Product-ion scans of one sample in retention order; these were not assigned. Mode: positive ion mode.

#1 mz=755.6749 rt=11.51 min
BEGIN PEAKS
546.6141: 35
544.6231: 31
490.6539: 68
488.6582: 100
487.6972: 26
486.6581: 43
436.6922: 29
434.6895: 69
432.6939: 81
430.6993: 46
428.7019: 25
427.7467: 24
374.7336: 24
372.7413: 33
312.7824: 22
256.8146: 24
251.1270: 25
198.8584: 23
END PEAKS

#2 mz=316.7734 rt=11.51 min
BEGIN PEAKS
315.2196: 55
315.1733: 60
314.2462: 56
281.2594: 92
273.1553: 60
259.1637: 69
257.1514: 100
256.1107: 75
237.1121: 81
233.0660: 55
231.0521: 55
230.1284: 77
213.1061: 69
186.0990: 56
185.0807: 84
158.0790: 84
138.8951: 60
82.9324: 85
END PEAKS

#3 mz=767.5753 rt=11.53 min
BEGIN PEAKS
610.5689: 47
608.5629: 50
606.5732: 44
552.6155: 38
550.6143: 45
548.6096: 67
546.6133: 40
490.6501: 70
488.6537: 69
446.6747: 40
434.6927: 53
432.6897: 100
428.6981: 45
378.7249: 38
314.7765: 36
258.8141: 42
254.8226: 45
198.8544: 38
END PEAKS

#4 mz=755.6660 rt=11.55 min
BEGIN PEAKS
548.6120: 22
544.6150: 21
540.6974: 16
488.6518: 100
486.6565: 39
436.6836: 26
434.6872: 41
432.6902: 63
430.6921: 50
428.6957: 39
378.8035: 17
376.7306: 18
374.7269: 22
372.7363: 18
314.7710: 17
258.8126: 16
256.8196: 21
254.8206: 20
END PEAKS

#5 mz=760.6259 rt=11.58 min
BEGIN PEAKS
550.6063: 62
548.6046: 100
546.6145: 54
544.6140: 24
488.6526: 74
486.6604: 20
436.6823: 21
434.6917: 29
432.6859: 85
430.6965: 46
428.7000: 30
374.7311: 24
372.7371: 25
258.8138: 37
256.8150: 24
254.8163: 26
198.8506: 17
80.9324: 17
END PEAKS

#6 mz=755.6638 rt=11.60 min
BEGIN PEAKS
546.6102: 52
544.6231: 32
541.6584: 21
540.6884: 23
490.6502: 91
488.6530: 100
486.6534: 53
483.6995: 17
436.6827: 40
434.6905: 46
432.6923: 74
430.7014: 41
428.6967: 34
376.7287: 19
372.7349: 41
370.7434: 24
258.8199: 19
256.8162: 37
END PEAKS

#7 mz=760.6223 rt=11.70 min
BEGIN PEAKS
604.5687: 29
550.6086: 52
548.6064: 100
546.6070: 43
490.6509: 88
488.6545: 52
486.6593: 28
434.6770: 71
432.6865: 76
430.6947: 53
376.7299: 28
374.7379: 27
372.7361: 39
312.7810: 29
256.8161: 56
254.8222: 23
198.8577: 34
196.8534: 34
END PEAKS

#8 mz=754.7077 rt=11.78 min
BEGIN PEAKS
546.6184: 18
544.6105: 16
490.7240: 18
490.6516: 39
488.6544: 90
487.6890: 27
486.6544: 45
485.6916: 27
434.6887: 55
432.6936: 100
430.6953: 64
428.7007: 21
378.7280: 16
374.7323: 30
338.8002: 16
258.8107: 17
256.8164: 44
254.8166: 31
END PEAKS

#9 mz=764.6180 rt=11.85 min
BEGIN PEAKS
608.5685: 27
606.5677: 80
604.5714: 50
554.6057: 29
550.6052: 41
548.6104: 68
546.6133: 33
488.6536: 59
486.6635: 28
434.6912: 31
432.6951: 52
430.6927: 100
374.7328: 34
260.8201: 27
258.8138: 29
256.8142: 71
254.8178: 50
198.8538: 29
END PEAKS

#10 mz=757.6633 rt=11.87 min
BEGIN PEAKS
548.6101: 24
546.6116: 50
544.6115: 11
490.6508: 100
488.6535: 59
486.6515: 17
436.6910: 18
434.6905: 21
432.6907: 41
430.6974: 26
428.6967: 11
378.7236: 11
372.7377: 22
314.7816: 26
256.8142: 17
216.0577: 10
198.8523: 19
80.9318: 11
END PEAKS

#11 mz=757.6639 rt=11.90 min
BEGIN PEAKS
548.6086: 30
546.6142: 30
544.6140: 32
490.6503: 100
488.6513: 41
486.6621: 20
436.6852: 21
434.6908: 19
432.6896: 39
430.6944: 29
378.7184: 14
376.7232: 16
374.7373: 27
372.7318: 20
370.7456: 16
260.8131: 15
256.8176: 20
254.8165: 15
END PEAKS

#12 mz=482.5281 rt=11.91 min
BEGIN PEAKS
482.5272: 100
480.5572: 8
465.5264: 9
464.5154: 23
325.1816: 8
296.3307: 11
283.3088: 14
282.3102: 10
258.2704: 15
256.2838: 7
255.2788: 12
254.2781: 29
227.2742: 7
227.2473: 9
226.2499: 9
207.2083: 7
125.0607: 7
82.9284: 7
END PEAKS

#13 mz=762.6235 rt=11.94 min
BEGIN PEAKS
606.5716: 24
604.5745: 29
550.6069: 46
548.6111: 100
546.6127: 92
490.6573: 39
486.6559: 33
434.6920: 30
432.6914: 51
430.6954: 31
376.7218: 19
374.7340: 28
372.7373: 49
370.7365: 24
256.8158: 29
254.8179: 33
233.0197: 24
215.1355: 18
END PEAKS

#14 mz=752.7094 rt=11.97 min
BEGIN PEAKS
510.5475: 28
488.6553: 75
487.6974: 27
486.6600: 83
485.6980: 41
483.7014: 29
436.6901: 16
434.6924: 41
432.6932: 89
430.6988: 100
429.7364: 28
428.6931: 18
374.7391: 43
372.7342: 39
370.7349: 18
314.7785: 20
254.8202: 25
97.0504: 16
END PEAKS

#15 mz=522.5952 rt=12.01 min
BEGIN PEAKS
522.5955: 100
456.9272: 1
409.0008: 1
369.0253: 1
336.9982: 1
336.0902: 1
316.7196: 1
286.3090: 1
270.3110: 6
268.2952: 2
262.0538: 1
254.2731: 1
230.9118: 1
228.9675: 1
170.9553: 1
165.0649: 1
145.9690: 1
138.9011: 1
END PEAKS

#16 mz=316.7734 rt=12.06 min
BEGIN PEAKS
315.1691: 100
292.1513: 50
278.1319: 92
260.0540: 48
256.1129: 52
239.1168: 49
231.1184: 70
213.1048: 52
198.8612: 57
191.1691: 59
163.0921: 47
145.0919: 51
140.9125: 55
138.8945: 60
127.1016: 63
105.0593: 51
82.9290: 65
80.9347: 52
END PEAKS

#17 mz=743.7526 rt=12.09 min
BEGIN PEAKS
478.7662: 21
478.7340: 23
430.7126: 33
425.7440: 22
423.7467: 27
397.0096: 19
374.7346: 36
372.7347: 100
371.7717: 33
370.7383: 23
367.7817: 46
316.7856: 23
314.7832: 28
312.7828: 26
277.0402: 19
184.0618: 34
137.1009: 20
45.9058: 18
END PEAKS

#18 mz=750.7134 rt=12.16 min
BEGIN PEAKS
488.6544: 21
486.6542: 27
485.6935: 18
483.7030: 33
432.6935: 22
430.6956: 100
429.7341: 25
428.7005: 48
427.7325: 19
425.7338: 19
376.7275: 25
374.7338: 31
372.7312: 20
370.7290: 22
312.7767: 18
256.8146: 29
254.8210: 35
198.8541: 21
END PEAKS

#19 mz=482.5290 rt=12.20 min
BEGIN PEAKS
482.5280: 100
466.5113: 3
465.5085: 11
464.5136: 18
456.1973: 3
310.3419: 4
297.3173: 3
286.3047: 4
283.3171: 4
282.3111: 8
268.2918: 3
259.2756: 6
258.2747: 9
255.2780: 4
254.2797: 26
240.2644: 4
226.2482: 5
212.2344: 3
END PEAKS

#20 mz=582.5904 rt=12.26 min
BEGIN PEAKS
537.5312: 26
522.5804: 17
372.7542: 14
300.2986: 19
299.3008: 70
283.2775: 49
282.2738: 100
281.2884: 43
272.2725: 14
270.3111: 15
267.2606: 16
247.0000: 17
233.0647: 14
233.0192: 23
206.0794: 14
138.8958: 14
129.0539: 14
123.0081: 16
END PEAKS

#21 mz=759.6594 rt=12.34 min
BEGIN PEAKS
573.5140: 25
550.6059: 43
548.6041: 89
546.6094: 100
544.6206: 76
490.6501: 96
488.6520: 72
434.6897: 72
432.6912: 58
430.6938: 76
428.6944: 31
387.7502: 29
382.7636: 27
374.7228: 27
372.7303: 66
256.8143: 48
254.8121: 82
198.8531: 32
END PEAKS

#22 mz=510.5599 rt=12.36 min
BEGIN PEAKS
510.5568: 100
508.5687: 19
508.5422: 19
507.3740: 10
493.5509: 20
492.5517: 10
469.3162: 9
429.9179: 9
286.3012: 13
282.3072: 21
256.8091: 10
254.2794: 9
242.2801: 8
161.0161: 10
152.9562: 9
140.0847: 9
133.0735: 10
132.0752: 12
END PEAKS

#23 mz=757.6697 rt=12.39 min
BEGIN PEAKS
548.6129: 43
546.7027: 15
546.6142: 42
544.6109: 36
495.0919: 20
494.6607: 19
490.6515: 100
488.6543: 71
434.6953: 23
432.8918: 16
432.6973: 34
430.6940: 70
370.7437: 28
316.7668: 26
314.7790: 35
256.8136: 41
254.8218: 42
82.9322: 21
END PEAKS

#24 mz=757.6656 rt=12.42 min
BEGIN PEAKS
548.6219: 56
546.6131: 54
544.6093: 32
492.6525: 100
488.6568: 71
487.6967: 37
486.6614: 30
436.6938: 31
434.6869: 51
432.6973: 77
431.7189: 27
430.6998: 62
429.7378: 27
428.7023: 40
372.7384: 30
258.8090: 33
256.8183: 37
254.8179: 35
END PEAKS

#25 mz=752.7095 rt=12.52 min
BEGIN PEAKS
541.6528: 25
490.6522: 30
488.6520: 60
487.6865: 27
483.7042: 24
434.6889: 34
432.6920: 100
430.6960: 89
428.7015: 30
425.7357: 17
376.7263: 27
374.7332: 23
372.7482: 24
314.7716: 19
258.8106: 25
256.8174: 18
254.8145: 36
216.9187: 29
END PEAKS

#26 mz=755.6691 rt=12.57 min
BEGIN PEAKS
546.6106: 29
544.6080: 22
541.6663: 26
490.6539: 89
488.6572: 100
486.6530: 45
485.6971: 18
438.6890: 17
434.6888: 53
432.6966: 67
430.6949: 35
428.6964: 21
374.7320: 20
372.7375: 37
256.8152: 28
254.8181: 28
237.1192: 17
217.0379: 18
END PEAKS

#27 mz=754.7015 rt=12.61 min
BEGIN PEAKS
546.6141: 24
544.6113: 18
488.6547: 70
487.6849: 16
486.6563: 16
483.6882: 16
436.6825: 20
434.6866: 26
432.6905: 100
430.6959: 80
428.6943: 53
427.1056: 16
372.7389: 24
370.7339: 23
258.8137: 20
256.8138: 37
254.8191: 18
218.1420: 20
END PEAKS

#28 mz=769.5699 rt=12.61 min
BEGIN PEAKS
662.5247: 34
610.5822: 28
608.5631: 100
606.5615: 32
604.5705: 22
550.6105: 25
548.6095: 30
546.6079: 29
490.6595: 69
488.6518: 24
432.6917: 54
430.6925: 38
372.7320: 40
312.7726: 24
260.8185: 20
258.8078: 46
256.8140: 50
254.8192: 39
END PEAKS

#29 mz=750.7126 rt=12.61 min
BEGIN PEAKS
711.3725: 21
710.3782: 25
709.3768: 60
488.6516: 23
484.7305: 34
483.6993: 35
434.6846: 29
432.6902: 66
430.6908: 100
429.7378: 28
428.6951: 73
427.7387: 24
425.7385: 26
374.7325: 40
372.7305: 46
314.7791: 24
312.7719: 21
254.8165: 39
END PEAKS

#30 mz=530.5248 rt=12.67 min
BEGIN PEAKS
530.5227: 100
519.9651: 9
385.2142: 12
353.2196: 10
323.1869: 14
313.0045: 9
254.8171: 11
231.0594: 9
225.9807: 9
213.1533: 9
208.8823: 9
196.8530: 9
193.0691: 10
184.9738: 12
162.9818: 13
147.0116: 12
138.8972: 9
90.9628: 11
END PEAKS

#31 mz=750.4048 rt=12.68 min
BEGIN PEAKS
712.3799: 17
711.3788: 54
710.3841: 46
709.3771: 100
488.6521: 9
486.6535: 19
485.6875: 9
434.6951: 10
432.6908: 23
430.6961: 26
429.7286: 10
428.6913: 10
427.7371: 19
376.7277: 13
374.7292: 12
372.7332: 11
370.7326: 12
314.7755: 10
END PEAKS

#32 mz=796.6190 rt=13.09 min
BEGIN PEAKS
796.6204: 9
531.2999: 6
464.7273: 5
379.9846: 7
334.8203: 5
274.8708: 5
232.8987: 6
226.9451: 21
218.9115: 7
216.9155: 21
208.8852: 6
190.0152: 8
186.0708: 12
185.0782: 8
184.0653: 100
172.0564: 6
158.9525: 7
133.0318: 6
END PEAKS

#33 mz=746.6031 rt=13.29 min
BEGIN PEAKS
572.6251: 14
542.8123: 10
484.8725: 11
476.8040: 11
452.9833: 10
447.8783: 11
427.7324: 10
390.7945: 11
372.8381: 13
369.7737: 10
344.8489: 10
300.8989: 11
288.8088: 11
218.9214: 14
185.0719: 10
184.0661: 100
172.0877: 14
161.0739: 14
END PEAKS

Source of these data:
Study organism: Porites
Instrument: maXis
Study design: Metabolomics of coral and algal interface samples, with Porites coral listed as the organism. Blanks and pooled QC runs are included.
Method: maXis QTOF
Project: Coral Interface Metabolomics
Tags: Coral
